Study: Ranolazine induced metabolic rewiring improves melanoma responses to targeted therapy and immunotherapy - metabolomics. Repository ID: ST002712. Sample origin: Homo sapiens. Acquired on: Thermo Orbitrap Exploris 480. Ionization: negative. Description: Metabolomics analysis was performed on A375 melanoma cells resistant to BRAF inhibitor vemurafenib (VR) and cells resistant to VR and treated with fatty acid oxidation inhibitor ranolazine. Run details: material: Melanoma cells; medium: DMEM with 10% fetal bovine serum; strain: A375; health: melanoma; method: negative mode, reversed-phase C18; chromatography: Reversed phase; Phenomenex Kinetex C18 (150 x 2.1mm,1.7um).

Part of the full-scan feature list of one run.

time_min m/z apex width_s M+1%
0.70 77.892 1.3e5 3 -
0.70 76.256 1.1e5 3 -
0.70 100.934 5.1e5 3 -
0.70 865.029 4.8e5 3 29
0.70 426.982 4.0e5 4 -
0.70 306.981 3.8e5 6 -
0.70 538.975 3.3e5 4 -
0.70 878.962 2.6e5 4 -
0.70 937.002 2.4e5 4 -
0.70 68.780 2.3e5 3 -
0.70 702.981 2.3e5 2 -
0.70 238.994 2.1e5 2 -
0.70 947.032 2.1e5 4 -
0.70 851.011 2.1e5 4 -
0.70 922.987 1.9e5 3 -
0.70 853.007 1.5e5 1 -
0.70 462.938 1.3e5 4 -
0.70 456.008 9.3e4 3 -
0.71 799.000 3.1e5 3 -
0.71 664.984 2.8e5 6 -
0.71 961.048 2.8e5 2 -
0.71 673.995 2.1e5 2 -
0.71 748.990 2.0e5 2 -
0.71 227.065 1.9e5 2 -
0.71 818.970 1.6e5 5 -
0.71 881.003 1.5e5 4 -
0.71 946.949 1.5e5 3 -
0.71 708.966 1.4e5 3 -
0.71 860.014 1.4e5 2 -
0.71 755.998 1.3e5 2 -
0.71 877.010 1.1e5 3 -
0.71 796.958 3.5e5 5 -
0.71 895.018 2.2e5 2 -
0.71 872.036 2.0e5 4 -
0.71 794.966 2.0e5 6 -
0.71 768.021 1.8e5 4 -
0.71 201.071 1.7e5 2 -
0.71 320.971 1.6e5 5 -
0.71 830.993 1.4e5 2 -
0.71 814.975 1.4e5 5 -
0.71 884.017 1.4e5 2 -
0.71 754.948 1.2e5 2 -
0.71 754.006 1.1e5 4 -
0.72 673.028 2.3e5 4 -
0.72 553.994 2.2e5 2 -
0.72 99.020 1.7e5 7 -
0.72 471.991 1.2e5 4 -
0.72 790.034 1.2e5 2 -
0.72 143.108 2.9e5 32 -
0.72 720.012 2.9e5 3 -
0.72 782.942 2.6e5 5 -
0.72 164.072 2.2e5 3 -
0.72 225.024 2.0e5 5 -
0.72 101.061 1.8e5 32 -
0.72 603.973 1.8e5 2 -
0.72 895.998 1.7e5 5 -
0.72 685.976 1.6e5 2 -
0.72 651.009 1.6e5 3 -
0.72 900.972 1.5e5 2 -
0.72 171.048 1.3e5 3 -
0.72 299.099 1.3e5 2 -
0.72 686.018 1.3e5 3 -
0.73 115.051 2.8e5 24 -
0.73 970.993 2.5e5 3 -
0.73 683.981 2.2e5 6 -
0.73 874.974 2.0e5 5 -
0.73 637.967 2.0e5 1 -
0.73 731.033 1.9e5 6 -
0.73 904.009 1.9e5 5 -
0.73 843.016 1.9e5 3 77
0.73 698.977 1.8e5 4 -
0.73 761.013 1.8e5 3 -
0.73 719.970 1.8e5 4 -
0.73 126.998 1.7e5 2 -
0.73 644.974 1.5e5 3 -
0.73 772.952 1.4e5 2 -
0.73 773.496 1.3e5 5 -
0.73 485.024 1.3e5 3 -
0.73 801.972 1.3e5 3 -
0.73 910.995 1.2e5 2 -
0.73 142.975 2.1e5 6 -
0.73 686.955 1.4e5 3 -
0.73 679.010 1.3e5 2 -
0.73 691.492 1.2e5 4 -
0.74 802.015 2.6e5 3 -
0.74 657.976 2.4e5 3 -
0.74 582.980 2.2e5 7 -
0.74 374.969 2.0e5 8 -
0.74 727.019 1.9e5 1 -
0.74 705.985 1.6e5 4 65
0.74 739.981 1.1e5 2 -
0.74 697.957 1.1e5 3 -
0.74 650.991 1.1e5 3 -
0.74 130.051 8.6e4 1 -
0.74 143.021 7.0e5 9 -
0.74 903.006 6.3e5 6 -
0.74 888.990 5.4e5 4 24
0.74 743.973 2.9e5 4 -
0.74 918.979 2.7e5 5 -
0.74 746.987 2.7e5 5 -
0.74 171.139 1.8e5 44 -
0.74 657.499 1.7e5 5 -
0.74 952.943 1.6e5 4 -
0.74 956.975 1.5e5 5 -
0.74 128.035 1.3e5 3 -
0.74 821.982 1.2e5 3 -
0.74 635.014 1.2e5 3 -
0.74 850.024 1.0e5 2 -
0.75 806.987 6.0e5 6 26
0.75 672.971 5.2e5 5 -
0.75 836.976 3.1e5 6 -
0.75 628.966 3.1e5 6 -
0.75 792.970 2.2e5 7 -
0.75 765.985 2.1e5 3 -
0.75 650.968 1.9e5 1 -
0.75 710.969 1.9e5 8 -
0.75 468.946 1.7e5 10 -
0.75 332.003 1.4e5 9 -
0.75 171.027 1.2e5 2 -
0.75 567.986 3.7e5 3 -
0.75 740.003 2.7e5 5 -
0.75 751.960 2.2e5 5 -
0.75 779.999 1.9e5 5 -
0.75 303.005 1.7e5 2 -
0.75 904.964 1.6e5 5 -
0.75 732.971 1.5e5 6 -
0.75 729.976 1.5e5 4 -
0.75 822.961 1.8e5 6 -
0.75 777.966 1.8e5 4 -
0.75 628.477 1.7e5 4 -
0.75 928.926 1.6e5 4 -
0.76 813.995 2.3e5 5 -
0.76 115.076 2.2e5 25 -
0.76 567.028 2.0e5 5 -
0.76 621.470 1.5e5 4 99
0.76 669.479 1.4e5 3 -
0.76 616.497 1.1e5 3 -
0.76 398.988 2.8e5 9 -
0.76 775.950 9.0e4 2 -
0.77 346.019 4.6e5 6 -
0.77 926.967 4.4e5 5 -
0.77 658.000 4.4e5 3 -
0.77 778.992 4.2e5 4 -
0.77 709.979 3.8e5 3 43
0.77 577.010 3.7e5 6 -
0.77 615.994 3.5e5 5 -
0.77 649.989 3.2e5 4 61
0.77 912.952 3.1e5 5 -
0.77 647.972 3.0e5 4 -
0.77 717.965 2.6e5 3 -
0.77 784.974 2.4e5 4 -
0.77 480.991 2.2e5 7 -
0.77 825.976 2.2e5 3 -
0.77 587.982 2.1e5 5 -
0.77 837.956 2.0e5 3 -
0.77 722.967 2.0e5 4 -
0.77 791.982 2.0e5 3 -
0.77 862.003 1.9e5 5 -
0.77 942.941 1.8e5 4 -
0.77 780.981 1.6e5 4 -
0.77 890.940 1.5e5 3 -
0.77 649.029 1.4e5 5 -
0.77 668.958 1.2e5 5 -
0.77 822.983 1.2e5 2 -
0.77 744.952 1.1e5 3 -
0.77 717.997 8.3e4 1 -
0.77 141.013 6.4e5 4 -
0.77 844.964 5.9e5 4 22
0.77 702.970 4.4e5 3 -
0.77 731.992 3.6e5 2 -
0.77 750.980 2.9e5 3 -
0.77 755.953 2.7e5 4 -
0.77 643.984 2.5e5 5 -
0.77 721.959 2.5e5 4 -
0.77 725.987 2.3e5 7 -
0.77 736.965 2.1e5 6 -
0.77 592.028 1.7e5 6 -
0.77 832.984 1.5e5 2 -
0.77 546.980 1.4e5 4 -
0.77 739.502 1.4e5 3 -
0.77 662.471 1.4e5 4 -
0.77 902.921 1.4e5 4 -
0.77 385.008 1.3e5 4 -
0.77 740.980 1.3e5 4 -
0.77 615.954 1.3e5 2 -
0.77 623.983 1.2e5 4 -
0.77 703.473 1.1e5 2 -
0.77 787.988 1.1e5 2 -
0.78 668.977 5.8e5 2 -
0.78 620.967 4.7e5 4 31
0.78 627.976 4.5e5 4 41
0.78 654.962 3.2e5 4 -
0.78 884.956 3.0e5 4 -
0.78 594.990 2.5e5 3 -
0.78 553.012 1.9e5 7 -
0.78 635.963 1.9e5 4 -
0.78 676.964 1.8e5 2 -
0.78 601.978 1.8e5 5 -
0.78 771.956 1.5e5 3 -
0.78 758.967 1.4e5 2 -
